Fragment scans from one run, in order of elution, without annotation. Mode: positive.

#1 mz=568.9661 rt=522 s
115.1118 50
117.0906 27
173.1537 100
175.1331 24
214.1548 31
231.1958 45
233.1753 41
243.1759 20
269.7191 55
298.7426 40

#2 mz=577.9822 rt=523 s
115.1114 22
117.0912 17
173.1534 43
231.1960 20
269.7194 16
568.9348 100
569.4365 67
569.9374 30
571.4131 31
571.9144 16

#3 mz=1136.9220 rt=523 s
115.1098 43
117.0915 42
173.1519 62
367.2795 47
582.3901 40
631.2437 47
809.0137 47
812.4839 40
1119.8071 100
1134.8374 42

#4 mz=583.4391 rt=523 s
173.1525 17
214.1566 9
243.1750 10
571.4150 14
571.9149 13
572.4137 10
579.9267 85
580.4258 100
580.9293 69
581.4301 35

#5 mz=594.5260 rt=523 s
141.1142 24
171.1388 48
185.1568 43
199.1655 28
227.1996 57
228.2010 24
575.4166 20
590.8965 29
591.4014 50
592.4905 100

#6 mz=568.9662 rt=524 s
115.1116 55
117.0900 26
173.1536 100
214.1552 24
231.1955 43
233.1756 25
243.1774 22
269.7195 36
272.1942 20
298.7416 36

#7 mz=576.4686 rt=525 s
115.1112 19
117.0903 21
173.1542 43
231.1954 21
327.7621 18
560.5006 19
568.9335 100
569.4374 61
569.9370 38
571.4111 33

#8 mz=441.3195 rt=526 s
175.0147 100
177.1650 40
291.2800 31
299.1794 47
307.2599 46
342.2787 35
380.3824 34
399.1706 34
425.8953 31
439.1760 32

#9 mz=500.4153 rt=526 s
127.1520 8
175.0155 100
177.0237 12
177.0953 15
193.0282 17
197.1183 18
315.1743 36
396.2287 8
420.3702 9
455.3290 24

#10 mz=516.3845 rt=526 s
105.0326 15
177.0925 46
195.1213 16
419.3741 100
420.3764 22
421.3799 13
436.4156 14
477.3096 58
478.3121 20
479.3269 13

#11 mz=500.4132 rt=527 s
175.0163 100
176.0173 14
203.1398 5
229.1419 5
315.1713 46
377.2595 5
419.3793 6
455.3276 23
456.3312 5
498.3462 6

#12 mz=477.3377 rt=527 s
147.0446 49
157.1028 59
175.0148 51
337.1540 100
338.1531 53
409.2391 51
434.7830 45
461.3605 57
475.3026 59
475.4130 63

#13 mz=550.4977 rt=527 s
171.1375 100
172.1445 13
185.1523 39
186.1599 13
199.1685 13
227.2016 37
299.3441 11
339.3242 12
533.4432 11
536.5077 15

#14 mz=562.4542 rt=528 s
117.0903 42
141.1125 68
142.1178 41
173.1540 36
227.2006 73
241.2054 45
480.4301 56
525.4125 40
559.3977 100
559.9015 41

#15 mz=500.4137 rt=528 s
101.0629 3
175.0159 100
176.0213 8
315.1733 35
316.1719 5
419.3705 3
455.3261 23
456.3284 5
461.3213 4
463.3053 3

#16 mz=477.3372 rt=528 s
153.0818 36
176.0177 38
188.1507 44
197.0009 38
255.2652 41
278.1450 39
337.1512 100
355.1645 48
458.4056 41
463.4021 59

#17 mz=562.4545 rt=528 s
141.1140 67
173.1517 42
227.2013 79
233.1760 32
357.2808 28
508.4447 25
546.5331 27
559.2846 34
559.4059 100
560.3999 66

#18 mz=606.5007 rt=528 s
115.1123 25
117.0923 25
173.1531 36
231.1945 14
414.8176 14
597.9546 100
598.4548 55
599.4579 22
600.4375 38
600.9382 16

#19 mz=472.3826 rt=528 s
89.9360 4
141.1632 6
175.0158 100
176.0210 5
193.0232 11
251.1367 3
315.1714 18
316.1808 6
317.1708 5
455.3306 5

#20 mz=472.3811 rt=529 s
157.0005 2
175.0151 100
176.0205 11
177.0167 3
193.0261 6
278.1371 2
315.1725 23
439.2674 2
455.3311 6
456.3318 3

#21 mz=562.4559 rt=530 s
141.1119 100
233.1761 53
264.2677 44
298.7357 39
315.2583 38
480.4215 78
485.3778 90
546.5280 54
559.3937 38
560.3950 56

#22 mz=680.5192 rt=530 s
327.0756 43
337.1040 24
365.1317 46
383.1393 64
439.2010 58
491.3714 22
495.2606 43
663.4513 100
664.4578 82
665.4597 34

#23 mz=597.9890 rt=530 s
112.0860 33
115.1115 37
141.1127 100
173.1526 50
231.1945 71
269.7181 46
298.7430 54
327.7592 40
595.4297 36
596.4331 36

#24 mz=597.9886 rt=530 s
115.1106 49
117.0902 38
141.1125 76
173.1530 100
175.1321 21
231.1930 37
233.1743 28
269.7207 36
270.2220 23
298.7388 38

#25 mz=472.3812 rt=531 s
175.0150 100
176.0191 9
193.0266 5
315.1726 26
316.1750 4
317.1771 5
455.3256 13
456.3280 3
457.3331 2
469.4107 2

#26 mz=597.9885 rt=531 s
115.1114 34
141.1138 44
173.1534 100
231.1966 90
233.1745 33
243.1760 33
269.7209 31
298.7399 63
299.2403 27
595.4317 29

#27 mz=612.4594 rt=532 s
173.1536 6
214.1545 7
600.4302 7
600.9364 9
601.4319 7
608.9466 100
609.4485 77
609.9497 49
610.4507 23
610.9490 9

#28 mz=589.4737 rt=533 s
115.1100 39
117.0904 45
173.1533 100
175.1330 24
231.1928 26
233.1744 20
234.1794 19
291.2143 22
407.3022 28
465.3419 17

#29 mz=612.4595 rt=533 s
115.1120 7
173.1538 9
600.4317 8
600.9373 11
601.4368 7
608.9471 70
609.4482 100
609.9496 64
610.4508 23
610.9555 7

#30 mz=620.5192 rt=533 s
173.1573 42
477.3138 58
616.9338 98
617.2908 41
617.4390 100
617.9347 76
618.4105 50
618.4443 55
618.5033 43
618.9581 39

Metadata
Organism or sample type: Homo sapiens
Mass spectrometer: maXis
Sample: material: skin swab
Project: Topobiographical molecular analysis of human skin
